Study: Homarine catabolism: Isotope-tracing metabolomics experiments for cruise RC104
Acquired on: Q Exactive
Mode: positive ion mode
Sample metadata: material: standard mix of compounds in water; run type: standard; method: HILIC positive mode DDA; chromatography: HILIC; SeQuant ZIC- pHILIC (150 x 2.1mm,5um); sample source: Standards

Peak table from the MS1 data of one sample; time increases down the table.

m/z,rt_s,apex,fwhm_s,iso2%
95.086,819,1.1e4,37,-
123.112,820,1.3e4,25,-
123.055,820,1.1e4,16,-
122.969,820,1.0e4,5,-
97.001,820,8.1e3,20,-
199.013,820,8.0e3,24,-
304.248,821,1.2e4,19,-
628.907,821,1.0e4,8,-
650.882,821,7.8e3,19,-
142.048,823,1.8e4,22,-
123.065,824,1.6e4,41,-
164.611,824,1.3e4,31,-
375.116,824,8.8e3,29,-
112.062,824,8.7e3,18,-
186.054,826,9.3e3,16,-
217.107,826,8.5e3,29,-
158.154,826,8.1e3,49,-
274.274,827,1.5e4,15,-
104.049,827,1.1e4,22,-
289.000,827,1.1e4,113,-
225.037,827,1.0e4,109,-
98.072,827,9.4e3,12,-
352.259,827,8.9e3,33,-
63.064,827,8.6e3,15,-
210.123,828,1.5e4,7,-
315.999,828,1.4e4,88,-
165.012,828,1.2e4,22,-
500.948,828,1.1e4,14,-
179.005,830,3.1e4,9,-
132.077,830,3.0e4,10,-
160.097,830,2.8e4,6,-
204.123,830,2.3e4,8,-
358.201,830,1.0e4,49,-
147.008,830,8.1e3,12,-
470.938,831,9.0e3,26,-
480.940,831,7.7e3,16,-
316.995,833,1.2e4,12,-
182.028,833,8.2e3,39,-
223.021,834,1.5e4,85,-
649.881,834,1.4e4,12,-
122.969,834,1.1e4,14,-
207.061,834,8.0e3,17,-
229.950,834,7.6e3,15,-
100.040,835,1.2e4,122,-
259.008,835,1.0e4,63,-
141.006,835,1.0e4,11,-
230.248,835,8.2e3,14,-
113.071,835,7.8e3,18,-
123.066,836,1.6e4,7,-
626.909,836,1.0e4,18,-
209.070,838,1.2e4,188,-
135.015,838,1.1e4,12,-
184.075,838,1.0e4,8,-
304.993,838,9.2e3,12,-
112.100,838,7.6e3,46,-
156.983,839,2.9e4,116,-
99.531,839,1.5e4,149,-
123.112,839,1.4e4,12,-
164.611,839,1.2e4,23,-
225.984,839,1.1e4,17,-
454.960,839,1.1e4,47,-
111.541,839,8.5e3,18,-
98.072,839,8.3e3,17,-
60.058,841,3.3e4,112,-
142.048,841,1.7e4,13,-
642.887,841,1.2e4,16,-
416.978,841,1.2e4,99,-
145.934,841,1.1e4,30,-
200.045,841,8.8e3,84,-
241.022,841,8.1e3,21,-
164.178,841,8.0e3,10,-
224.987,841,7.9e3,22,-
115.059,842,2.8e4,22,-
184.075,842,1.3e4,11,-
210.058,842,1.0e4,50,-
101.028,842,9.8e3,30,-
140.017,842,8.1e3,11,-
283.954,842,7.9e3,8,-
88.089,844,9.0e3,22,-
158.154,844,7.6e3,11,-
112.062,845,7.6e3,11,-
294.979,846,1.1e4,37,-
150.027,846,9.6e3,15,-
126.020,846,7.7e3,10,-
95.050,848,3.8e4,18,-
663.861,848,1.1e4,27,-
88.113,848,1.1e4,112,-
498.915,848,1.1e4,37,-
217.107,848,9.2e3,59,-
119.036,848,8.8e3,17,-
138.969,848,8.3e3,27,-
499.952,848,8.1e3,11,-
215.088,849,2.1e4,22,-
183.160,849,1.4e4,62,-
164.611,849,1.3e4,12,-
139.028,849,9.3e3,8,-
733.851,849,9.3e3,14,-
186.185,849,9.2e3,14,-
117.066,849,8.6e3,24,-
123.394,850,1.8e4,18,-
524.896,850,1.1e4,12,-
396.394,850,1.1e4,43,-
125.107,850,1.1e4,94,-
162.128,850,9.4e3,24,-
289.984,850,8.5e3,35,-
374.962,850,8.5e3,7,-
170.027,850,8.4e3,26,-
141.022,850,8.4e3,35,-
228.019,850,8.1e3,26,-
132.077,852,3.8e4,8,-
114.066,852,1.7e4,15,-
418.952,852,1.5e4,66,-
144.102,852,1.4e4,7,-
84.045,852,1.2e4,14,-
139.050,852,1.1e4,50,-
91.030,853,2.7e4,39,-
175.123,853,1.1e4,37,-
114.105,853,1.1e4,38,-
409.984,853,9.1e3,29,-
73.078,853,9.1e3,42,-
324.968,853,8.6e3,15,-
115.060,855,2.7e4,17,-
319.115,855,1.3e4,59,-
186.054,855,8.8e3,14,-
141.006,855,7.9e3,21,-
137.056,856,1.5e4,21,-
97.001,856,8.4e3,10,-
115.059,857,3.0e4,42,-
164.028,857,1.0e4,70,-
256.975,857,9.8e3,14,-
142.064,857,7.9e3,13,-
122.072,859,1.1e4,40,-
147.008,859,1.0e4,25,-
316.995,859,8.9e3,34,-
669.078,859,8.3e3,13,-
242.996,860,1.0e4,79,-
204.995,860,1.0e4,11,-
198.128,860,8.7e3,25,-
354.977,860,8.1e3,24,-
426.047,860,8.1e3,26,-
90.055,860,8.0e3,14,-
258.955,861,1.4e4,23,-
304.248,861,8.5e3,26,-
119.040,861,8.4e3,19,-
265.037,863,1.7e4,57,-
241.943,863,8.4e3,13,-
164.034,863,7.7e3,14,-
488.040,864,3.3e4,53,25
298.947,864,1.1e4,13,-
269.974,864,9.7e3,13,-
234.185,864,8.7e3,58,-
224.979,866,3.4e4,18,-
141.022,866,8.3e3,12,-
95.543,866,8.2e3,10,-
221.008,867,2.5e4,18,-
299.981,867,2.1e4,24,-
242.977,867,1.7e4,14,-
350.964,867,1.5e4,18,-
154.005,867,1.1e4,75,-
103.087,867,8.6e3,43,-
384.933,867,8.4e3,9,-
284.003,869,3.3e4,20,31
218.975,869,2.7e4,16,-
245.024,869,2.2e4,16,-
282.969,869,2.1e4,27,-
236.074,869,1.5e4,31,-
212.074,869,1.2e4,130,-
341.994,869,1.0e4,20,-
229.950,869,9.6e3,17,-
83.039,869,9.3e3,17,-
241.999,869,7.9e3,12,-
349.968,870,1.1e4,25,-
208.170,870,9.0e3,13,-
98.985,870,8.6e3,20,-
473.963,871,1.5e4,16,-
166.082,871,1.5e4,44,-
208.073,871,1.2e4,103,-
202.040,871,1.1e4,11,-
164.028,871,1.0e4,34,-
144.102,871,9.8e3,18,-
304.977,871,8.7e3,8,-
168.025,873,8.5e3,15,-
259.008,873,8.2e3,7,-
145.028,873,7.7e3,45,-
143.066,874,1.7e4,34,-
164.611,874,1.4e4,19,-
165.030,874,8.3e3,18,-
392.287,874,7.7e3,18,-
358.201,874,7.6e3,26,-
164.106,876,1.1e4,29,-
409.984,876,1.1e4,5,-
286.985,876,8.4e3,24,-
96.045,876,7.9e3,13,-
142.048,877,1.7e4,37,-
123.066,877,1.3e4,10,-
183.081,877,8.3e3,24,-
215.089,878,2.0e4,46,-
256.975,878,1.0e4,12,-
88.089,878,9.4e3,10,-
230.248,878,8.4e3,18,-
167.093,880,1.3e4,98,-
101.035,880,9.6e3,33,-
209.052,880,8.6e3,34,-
115.060,881,2.7e4,21,-
168.990,881,2.7e4,21,-
273.012,881,2.3e4,22,-
186.016,881,1.5e4,11,-
127.017,881,1.0e4,61,-
327.993,881,9.6e3,28,-
418.951,881,8.9e3,12,-
165.147,881,8.2e3,18,-
663.862,881,8.1e3,7,-
164.178,881,7.6e3,8,-
97.085,882,1.0e4,68,-
98.072,882,9.5e3,22,-
117.102,882,8.5e3,13,-
83.039,882,8.3e3,25,-
500.948,882,8.1e3,13,-
149.117,884,1.0e4,19,-
115.964,884,9.5e3,15,-
301.952,884,8.0e3,26,-
289.984,884,7.9e3,16,-
394.006,885,1.2e4,23,-
135.047,887,2.1e4,33,-
354.977,887,1.0e4,10,-
280.999,887,8.2e3,6,-
524.896,887,7.6e3,21,-
648.884,888,9.0e3,23,-
98.985,888,8.1e3,11,-
89.080,889,1.8e4,42,-
499.951,889,8.9e3,10,-
649.881,889,8.6e3,22,-
170.027,889,8.4e3,15,-
142.048,891,2.3e4,19,-
83.038,891,1.7e4,11,-
319.114,891,1.4e4,21,-
454.960,891,8.7e3,28,-
235.056,892,2.3e4,16,-
186.054,892,1.1e4,36,-
261.143,892,1.1e4,37,-
415.981,892,9.3e3,38,-
261.035,892,8.6e3,11,-
122.968,894,1.1e4,12,-
663.860,894,9.8e3,9,-
259.008,894,9.6e3,11,-
186.185,894,7.8e3,16,-
123.066,895,1.2e4,10,-
358.201,895,1.1e4,12,-
89.060,895,9.7e3,11,-
123.056,895,7.9e3,23,-
95.086,896,9.4e3,16,-
185.057,896,9.0e3,44,-
392.287,896,8.9e3,9,-
101.028,896,8.1e3,21,-
219.047,896,7.8e3,30,-
191.066,896,7.6e3,12,-
276.083,898,1.2e4,16,-
138.969,898,8.1e3,19,-
294.979,899,8.8e3,27,-
65.012,899,7.6e3,8,-
138.066,900,1.9e4,101,-
200.045,900,1.1e4,58,-
119.036,900,8.8e3,16,-
103.087,900,7.7e3,19,-
123.394,902,1.8e4,30,-
236.051,902,1.3e4,28,-
112.062,902,1.1e4,86,-
198.128,902,9.0e3,37,-
181.163,902,8.6e3,22,-
512.894,902,8.3e3,8,-
256.030,903,2.2e4,15,-
123.065,903,1.8e4,60,-
142.048,903,1.5e4,10,-
184.037,903,1.5e4,90,-
402.000,903,1.2e4,10,-
229.950,903,1.0e4,32,-
375.116,903,9.7e3,23,-
165.146,903,8.3e3,25,-
256.975,903,7.7e3,11,-
297.056,904,3.4e4,15,-
279.046,904,2.4e4,21,-
215.089,904,2.1e4,21,-
197.022,904,1.1e4,18,-
346.950,904,1.0e4,44,-
144.102,904,8.5e3,33,-
384.402,906,1.0e4,41,-
253.015,906,9.6e3,30,-
271.973,906,8.2e3,14,-
196.026,906,7.7e3,18,-
115.059,907,2.3e4,18,-
106.053,907,9.7e3,48,-
217.107,907,8.1e3,7,-
164.177,907,7.9e3,11,-
99.971,909,1.1e4,37,-
304.248,909,1.0e4,38,-
145.985,909,8.5e3,15,-
128.118,909,8.3e3,19,-
642.887,909,8.3e3,14,-
98.984,909,8.0e3,14,-
225.984,910,1.1e4,8,-
147.008,910,9.4e3,30,-
186.185,910,8.3e3,16,-
139.050,910,7.6e3,21,-
74.033,911,2.0e4,7,-
123.015,911,1.8e4,80,-
145.028,911,9.9e3,53,-
104.908,911,9.6e3,10,-
88.089,911,9.5e3,64,-
144.031,911,7.6e3,10,-
240.014,913,1.2e4,189,-
158.154,913,7.6e3,48,-
149.117,914,1.2e4,37,-
290.269,914,1.1e4,11,-
217.007,914,9.8e3,19,-
316.995,914,8.3e3,14,-
228.019,914,8.0e3,15,-
176.025,914,7.8e3,6,-
453.974,915,2.0e4,15,-
154.948,915,1.4e4,189,-
104.049,915,1.1e4,22,-
156.983,917,3.0e4,68,-
330.975,917,1.0e4,123,-
303.959,917,7.8e3,15,-
319.115,918,1.3e4,68,-
142.123,918,9.3e3,15,-
99.056,918,8.5e3,12,-
123.112,920,2.1e4,9,-
215.089,920,1.8e4,32,-
346.950,920,1.1e4,10,-
160.097,920,1.1e4,19,-
257.153,920,1.0e4,30,-
115.060,921,2.7e4,16,-
228.232,921,1.3e4,135,-
172.152,921,1.1e4,22,-
109.076,921,8.7e3,22,-
241.999,921,8.6e3,16,-
103.551,921,7.8e3,10,-
115.060,922,2.9e4,25,-
123.394,922,1.9e4,27,-
261.143,922,1.3e4,11,-
286.985,922,1.1e4,26,-
253.952,922,9.3e3,20,-
498.914,922,8.7e3,30,-
127.017,922,8.4e3,19,-
183.081,922,8.1e3,12,-
82.053,924,8.6e3,15,-
238.035,924,7.6e3,34,-
352.259,925,1.2e4,73,-
165.030,925,1.0e4,27,-
300.965,925,8.2e3,12,-
112.087,926,9.3e3,28,-
470.938,926,9.0e3,20,-
301.952,926,8.7e3,43,-
182.028,926,8.4e3,8,-
163.075,926,8.1e3,7,-
344.955,928,1.4e4,36,-
289.984,928,1.1e4,19,-
120.033,928,1.0e4,18,-
101.028,928,9.9e3,38,-
358.201,928,9.5e3,54,-
294.979,928,7.8e3,27,-
143.154,929,1.3e4,85,-
123.016,929,1.1e4,8,-
104.049,930,9.2e3,10,-
219.047,930,8.1e3,15,-
123.065,932,1.7e4,36,-
409.984,932,9.9e3,52,-
134.118,932,8.2e3,27,-
268.154,932,8.1e3,19,-
127.017,932,7.8e3,15,-
243.016,933,1.3e4,67,-
164.105,933,9.8e3,125,-
375.116,933,9.6e3,26,-
290.269,933,9.3e3,10,-
181.994,934,7.6e3,13,-
311.966,936,1.5e4,26,-
384.402,936,1.1e4,18,-
316.995,936,7.7e3,20,-
210.058,936,7.7e3,9,-
186.185,936,7.6e3,14,-
142.048,937,2.0e4,25,-
172.116,937,1.1e4,84,-
497.918,938,1.5e4,150,-
73.065,938,1.2e4,138,-
329.964,938,1.2e4,82,-
353.981,938,9.6e3,15,-
132.077,938,9.1e3,27,-
208.169,938,8.5e3,34,-
179.162,938,8.1e3,15,-
91.543,940,1.2e4,12,-
154.005,940,1.0e4,55,-
162.984,940,9.6e3,16,-
77.039,940,9.6e3,7,-
415.981,940,9.5e3,53,-
229.072,940,7.6e3,12,-
226.034,941,1.3e4,128,-
418.951,941,1.0e4,18,-
304.248,941,9.6e3,59,-
118.123,943,9.8e3,10,-
138.969,943,8.2e3,15,-
